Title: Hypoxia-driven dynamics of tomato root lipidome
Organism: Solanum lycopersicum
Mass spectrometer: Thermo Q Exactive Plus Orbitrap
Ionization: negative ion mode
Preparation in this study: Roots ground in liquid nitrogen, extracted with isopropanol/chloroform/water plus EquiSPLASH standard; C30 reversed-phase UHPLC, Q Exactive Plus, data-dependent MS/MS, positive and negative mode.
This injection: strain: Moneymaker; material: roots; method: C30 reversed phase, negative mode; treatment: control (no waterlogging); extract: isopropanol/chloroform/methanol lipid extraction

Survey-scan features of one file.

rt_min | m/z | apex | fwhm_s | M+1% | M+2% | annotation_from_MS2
25.46 | 100.9321 | 1.4e6 | 138 | - | - |
25.51 | 226.9780 | 1.1e6 | 21 | - | - |
25.51 | 212.9103 | 1.0e6 | 24 | - | - |
25.51 | 248.9602 | 7.4e5 | 10 | 6 | - |
25.67 | 134.8934 | 5.8e5 | 11 | - | - |
25.89 | 248.9602 | 2.3e6 | 7 | 5 | - |
25.97 | 641.5878 | 1.2e6 | 8 | 47 | 13 |
26.48 | 248.9602 | 6.2e6 | 6 | 5 | - |
26.48 | 197.9624 | 7.6e5 | 6 | - | - |
26.48 | 551.1986 | 6.3e5 | 13 | 27 | 4 |
27.05 | 248.9602 | 6.2e6 | 10 | 5 | - |
27.05 | 197.9625 | 7.0e5 | 13 | - | - |
27.11 | 941.7450 | 7.9e5 | 8 | 67 | 24 |
27.78 | 969.7766 | 8.5e5 | 8 | 69 | 23 |
28.00 | 115.9194 | 3.0e6 | 20 | - | - |
28.16 | 971.7926 | 6.4e5 | 5 | 62 | - |
28.30 | 115.9194 | 3.1e6 | 34 | - | - |
28.60 | 249.9638 | 6.6e5 | 122 | - | - |
28.73 | 115.9194 | 3.1e6 | 16 | - | - |
28.78 | 248.9603 | 1.6e7 | 125 | - | - |
28.78 | 100.9322 | 8.2e5 | 34 | - | - |
28.78 | 195.0244 | 5.7e5 | 120 | 6 | - |
28.81 | 154.9727 | 6.3e5 | 120 | - | - |
28.87 | 271.0162 | 9.4e5 | 220 | - | - |
28.95 | 290.8658 | 6.1e5 | 164 | - | - |
29.08 | 795.7605 | 1.3e6 | 6 | 57 | 17 |
29.08 | 100.9322 | 6.6e5 | 13 | - | - |
29.14 | 197.9626 | 1.7e6 | 104 | - | - |
29.14 | 180.9723 | 7.1e5 | 138 | - | - |
29.35 | 132.9222 | 8.2e5 | 6 | - | - |
29.60 | 116.9272 | 2.2e6 | 34 | - | - |
29.70 | 212.8492 | 7.8e5 | 183 | - | - |
29.73 | 132.9223 | 7.5e5 | 28 | - | - |
30.06 | 415.2242 | 8.9e5 | 246 | - | - |
30.49 | 199.8044 | 3.0e6 | 100 | 3 | - |
30.51 | 197.8074 | 6.2e6 | 105 | - | - |
30.51 | 195.8103 | 5.0e6 | 104 | 3 | - |
30.54 | 369.2185 | 1.2e7 | 283 | 25 | - | C22H29N2O3-
30.60 | 132.9223 | 6.6e5 | 31 | - | - |
30.60 | 201.8015 | 6.3e5 | 97 | - | - |
30.78 | 340.2365 | 1.1e6 | 470 | - | - |
30.78 | 273.8274 | 8.2e5 | 107 | - | - |
30.87 | 132.9222 | 6.7e5 | 13 | - | - |
30.97 | 115.9193 | 2.1e6 | 11 | - | - |
31.00 | 275.8243 | 7.4e5 | 107 | - | - |
31.14 | 383.2595 | 1.0e6 | 540 | - | - | C25H35O3-
31.27 | 132.9222 | 7.0e5 | 6 | - | - |
31.30 | 339.2331 | 4.4e6 | 537 | - | - |
31.51 | 115.9194 | 3.6e6 | 29 | - | - |
31.92 | 115.9194 | 8.1e6 | 52 | - | - |
31.94 | 144.9223 | 4.1e6 | 52 | 2 | 3 |
31.94 | 132.9222 | 2.6e6 | 52 | - | - |
31.97 | 116.9272 | 7.3e6 | 52 | - | - |
32.00 | 116.9196 | 9.5e5 | 48 | - | - |
32.02 | 117.9273 | 8.5e5 | 52 | - | - |
32.02 | 134.8934 | 6.0e5 | 50 | - | - |
32.05 | 117.9350 | 8.5e5 | 48 | - | - |
32.05 | 193.9261 | 6.8e5 | 50 | - | - |
32.08 | 158.9745 | 8.9e6 | 50 | 3 | 1 |
32.08 | 100.9322 | 2.2e6 | 50 | - | - |
32.08 | 212.9104 | 2.1e6 | 47 | - | - |
32.08 | 159.9746 | 1.0e6 | 48 | 11 | - |
32.59 | 226.9782 | 3.1e6 | 624 | - | - |
32.64 | 113.9875 | 9.7e5 | 490 | - | - |
32.75 | 116.9272 | 1.7e6 | 32 | - | - |
33.51 | 112.9842 | 4.4e7 | 579 | - | - |
33.51 | 132.9223 | 5.9e5 | 15 | - | - |
33.54 | 116.9272 | 1.7e6 | 23 | - | - |
33.81 | 116.9272 | 1.4e6 | 23 | - | - |
34.18 | 116.9272 | 1.4e6 | 37 | - | - |
34.73 | 158.9745 | 1.7e6 | 21 | - | - |
34.83 | 116.9272 | 1.3e6 | 26 | - | - |
34.86 | 113.9876 | 1.0e6 | 138 | - | - |
35.24 | 116.9272 | 1.4e6 | 24 | - | - |
35.40 | 113.9876 | 1.0e6 | 31 | - | - |
35.65 | 112.9842 | 4.3e7 | 125 | - | - |
36.02 | 116.9272 | 1.3e6 | 57 | - | - |
36.54 | 113.9876 | 1.0e6 | 65 | - | - |
36.65 | 116.9272 | 1.2e6 | 23 | - | - |
37.32 | 158.9745 | 1.5e6 | 16 | - | - |
37.40 | 437.2059 | 1.0e6 | 447 | - | - |
37.59 | 116.9272 | 1.1e6 | 19 | - | - |
37.97 | 116.9272 | 1.2e6 | 24 | - | - |
38.24 | 158.9745 | 1.5e6 | 23 | - | - |
38.32 | 551.1990 | 2.6e6 | 354 | 26 | - |
38.32 | 231.9314 | 1.4e6 | 10 | - | - |
38.35 | 116.9274 | 1.5e6 | 11 | - | - |
38.35 | 113.9876 | 1.1e6 | 97 | - | - |
38.35 | 235.9259 | 6.1e5 | 460 | - | - |
38.38 | 236.9300 | 1.0e6 | 97 | - | - |
38.38 | 233.9304 | 6.7e5 | 185 | - | - |
38.38 | 234.9292 | 6.1e5 | 99 | - | - |
38.38 | 230.9314 | 5.7e5 | 140 | - | - |
38.40 | 180.9722 | 2.3e6 | 8 | 2 | - |
38.40 | 128.9583 | 1.0e6 | 8 | - | - |
38.40 | 316.9480 | 9.8e5 | 6 | - | - |
38.43 | 114.9327 | 8.5e5 | 6 | - | - |
38.43 | 113.9249 | 6.9e5 | 5 | - | - |
38.46 | 118.9246 | 5.9e5 | 10 | - | - |
38.48 | 222.8778 | 2.6e6 | 11 | 1 | - |
